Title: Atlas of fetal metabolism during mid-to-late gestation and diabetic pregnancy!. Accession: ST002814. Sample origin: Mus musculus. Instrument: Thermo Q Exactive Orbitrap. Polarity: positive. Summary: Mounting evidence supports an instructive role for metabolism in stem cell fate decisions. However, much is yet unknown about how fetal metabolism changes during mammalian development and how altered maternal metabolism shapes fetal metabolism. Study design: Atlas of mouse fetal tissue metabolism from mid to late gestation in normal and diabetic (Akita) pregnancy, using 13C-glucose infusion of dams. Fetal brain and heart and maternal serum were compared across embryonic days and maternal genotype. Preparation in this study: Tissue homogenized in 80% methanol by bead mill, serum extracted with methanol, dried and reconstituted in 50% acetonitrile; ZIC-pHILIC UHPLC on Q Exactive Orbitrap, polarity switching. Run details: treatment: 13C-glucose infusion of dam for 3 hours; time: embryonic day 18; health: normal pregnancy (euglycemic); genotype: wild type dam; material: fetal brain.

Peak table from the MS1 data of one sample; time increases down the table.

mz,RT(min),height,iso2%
993.3044,9.85,2.9e4,-
171.1376,9.85,1.6e4,-
360.1494,9.85,1.6e4,-
417.1607,9.85,1.5e4,-
128.0706,9.85,1.2e4,-
516.1849,9.91,1.7e5,-
621.6938,9.91,1.6e5,-
322.1237,9.91,1.6e5,-
710.3630,9.91,1.4e5,-
130.0498,9.91,1.2e5,-
263.0869,9.91,1.2e5,-
380.1293,9.91,1.1e5,-
488.1631,9.91,1.1e5,-
612.1795,9.91,1.0e5,-
212.0581,9.91,8.3e4,-
547.1638,9.91,8.1e4,-
621.8187,9.91,8.0e4,-
158.0443,9.91,7.8e4,-
812.0923,9.91,7.7e4,-
276.1550,9.91,6.7e4,-
446.1160,9.91,6.6e4,-
424.1552,9.91,5.8e4,-
304.1608,9.91,5.7e4,-
834.0634,9.91,5.5e4,-
269.0765,9.91,4.2e4,-
587.1088,9.91,4.0e4,-
76.2736,9.91,3.8e4,-
363.1500,9.91,3.3e4,-
117.1024,9.91,2.6e4,-
622.0689,9.91,2.6e4,-
284.1962,9.91,2.6e4,-
462.1933,9.91,2.5e4,-
206.1520,9.91,2.1e4,-
569.1460,9.91,2.0e4,-
189.1344,9.91,1.9e4,-
679.2046,9.91,1.8e4,-
378.1497,9.91,1.8e4,-
78.8970,9.91,1.7e4,-
994.1061,9.91,1.5e4,-
327.1436,9.91,1.5e4,-
217.1794,9.91,1.3e4,-
468.0982,9.91,1.3e4,-
623.3177,9.91,1.3e4,-
206.0551,9.91,1.1e4,-
224.1280,9.91,1.0e4,-
619.0658,9.91,1.0e4,-
70.1295,9.97,1.8e5,-
305.1158,9.97,9.7e4,-
828.2556,9.97,9.5e4,-
710.6495,9.97,4.9e4,-
241.0814,9.97,4.8e4,-
70.2410,9.97,4.0e4,-
708.1147,9.97,3.5e4,-
394.1448,9.97,3.4e4,-
993.5060,9.97,3.0e4,-
245.0769,9.97,2.9e4,-
384.0702,9.97,2.8e4,-
425.0432,9.97,2.1e4,-
452.1501,9.97,2.0e4,-
710.9345,9.97,2.0e4,-
78.8810,9.97,1.7e4,-
290.2683,9.97,1.4e4,-
78.8651,9.97,1.2e4,-
282.2211,9.97,1.2e4,-
186.1236,9.97,1.1e4,-
878.7703,9.97,1.0e4,-
147.1127,10.02,7.7e4,-
349.0611,10.02,5.5e4,-
368.0935,10.02,4.8e4,-
187.0001,10.02,4.4e4,-
265.0555,10.02,4.3e4,-
204.0268,10.02,2.7e4,-
447.0381,10.02,2.5e4,-
441.0207,10.02,1.8e4,-
712.2189,10.02,1.1e4,-
291.0818,10.07,1.1e5,-
192.0501,10.07,7.5e4,-
290.0977,10.07,6.9e4,-
426.0066,10.07,4.3e4,-
301.1520,10.07,4.2e4,-
617.1529,10.07,3.9e4,-
204.1472,10.07,2.3e4,-
313.0634,10.13,3.5e4,-
342.2014,10.13,2.8e4,-
554.1409,10.13,2.3e4,-
284.0524,10.13,1.3e4,-
95.0608,10.13,1.1e4,-
332.0530,10.13,9.6e3,-
212.1775,10.18,1.3e5,-
746.0969,10.18,5.6e4,-
330.0722,10.18,3.5e4,-
212.1262,10.24,1.3e5,-
212.0590,10.24,1.2e5,-
238.0376,10.24,9.7e4,-
309.1650,10.24,7.5e4,-
119.0897,10.24,4.7e4,-
399.1438,10.24,3.3e4,-
212.0662,10.24,2.4e4,-
537.0978,10.24,2.1e4,-
274.1757,10.24,1.0e4,-
308.2343,10.24,9.8e3,-
170.1287,10.24,8.9e3,-
104.0745,10.24,8.1e3,-
300.9831,10.24,7.5e3,-
205.0041,10.24,7.2e3,-
212.0616,10.29,1.4e5,-
100.1125,10.29,1.4e5,-
250.0505,10.29,1.3e5,-
188.1155,10.29,8.5e4,-
375.2229,10.29,7.6e4,-
355.0181,10.29,7.4e4,-
590.0884,10.29,6.5e4,-
308.0821,10.29,6.1e4,-
382.1997,10.29,4.9e4,-
651.1075,10.29,4.9e4,-
669.0780,10.29,4.0e4,50
372.0447,10.29,3.5e4,-
146.1651,10.29,3.4e4,-
657.1213,10.29,3.3e4,-
824.2462,10.29,2.1e4,-
70.5706,10.29,1.8e4,-
320.1086,10.29,1.6e4,-
377.0002,10.29,1.4e4,-
171.0884,10.29,1.2e4,-
184.0456,10.29,1.1e4,-
171.1722,10.29,1.1e4,-
326.0564,10.29,1.0e4,-
755.0875,10.29,9.7e3,-
439.2101,10.29,9.7e3,-
308.0314,10.29,9.6e3,-
184.0069,10.29,9.3e3,-
186.0774,10.29,9.0e3,-
394.1885,10.29,8.1e3,-
92.0710,10.29,7.6e3,-
277.1024,10.35,1.0e5,7
519.1779,10.35,2.9e4,-
612.1259,10.35,1.9e4,-
749.0798,10.35,1.6e4,-
104.0593,10.35,1.3e4,-
380.0748,10.35,1.2e4,-
89.1078,10.35,1.1e4,-
195.0649,10.35,8.5e3,-
103.0869,10.41,1.4e5,-
733.1055,10.41,5.0e4,26
245.0765,10.41,4.0e4,-
285.0689,10.41,2.5e4,-
387.1390,10.41,1.3e4,-
171.0531,10.41,9.6e3,-
83.0609,10.41,9.3e3,-
256.1751,10.41,7.2e3,-
173.1170,10.41,7.1e3,-
212.0121,10.46,1.2e5,-
711.1252,10.46,7.6e4,-
248.0760,10.46,7.4e4,-
249.0712,10.46,6.7e4,-
212.1382,10.46,3.3e4,-
243.1371,10.46,1.9e4,-
212.0493,10.46,1.7e4,-
202.9972,10.46,1.6e4,-
271.0531,10.46,1.2e4,-
218.9747,10.46,1.2e4,-
270.1806,10.46,9.7e3,-
161.0920,10.46,6.8e3,-
142.9385,10.52,6.8e4,-
244.0231,10.52,3.4e4,-
224.9785,10.52,2.4e4,-
260.0009,10.52,2.2e4,-
164.9204,10.52,1.9e4,-
198.9431,10.52,1.6e4,-
397.1016,10.52,1.3e4,-
183.9651,10.52,1.3e4,-
193.9880,10.52,1.1e4,-
300.9735,10.52,1.0e4,-
134.0811,10.52,1.0e4,-
218.1499,10.58,1.0e4,-
215.1636,10.58,8.2e3,-
484.9747,10.64,1.1e5,-
547.9707,10.64,1.1e5,16
523.9708,10.64,8.1e4,-
466.0126,10.64,6.8e4,-
506.9577,10.64,6.7e4,-
506.9429,10.64,4.2e4,20
189.0902,10.64,4.2e4,-
189.1891,10.64,3.7e4,-
189.1323,10.64,3.5e4,-
564.9973,10.64,3.4e4,-
563.9484,10.64,2.0e4,-
524.9546,10.64,1.7e4,-
604.9194,10.64,1.5e4,-
528.9409,10.64,1.3e4,-
626.9027,10.64,1.2e4,-
254.1609,10.64,1.1e4,-
152.0559,10.64,1.1e4,-
187.1076,10.64,6.3e3,-
210.0608,10.70,1.9e5,-
211.0641,10.70,6.2e4,-
298.1868,10.70,4.3e4,-
268.0657,10.70,2.5e4,-
190.1569,10.70,2.3e4,-
238.0919,10.70,1.7e4,-
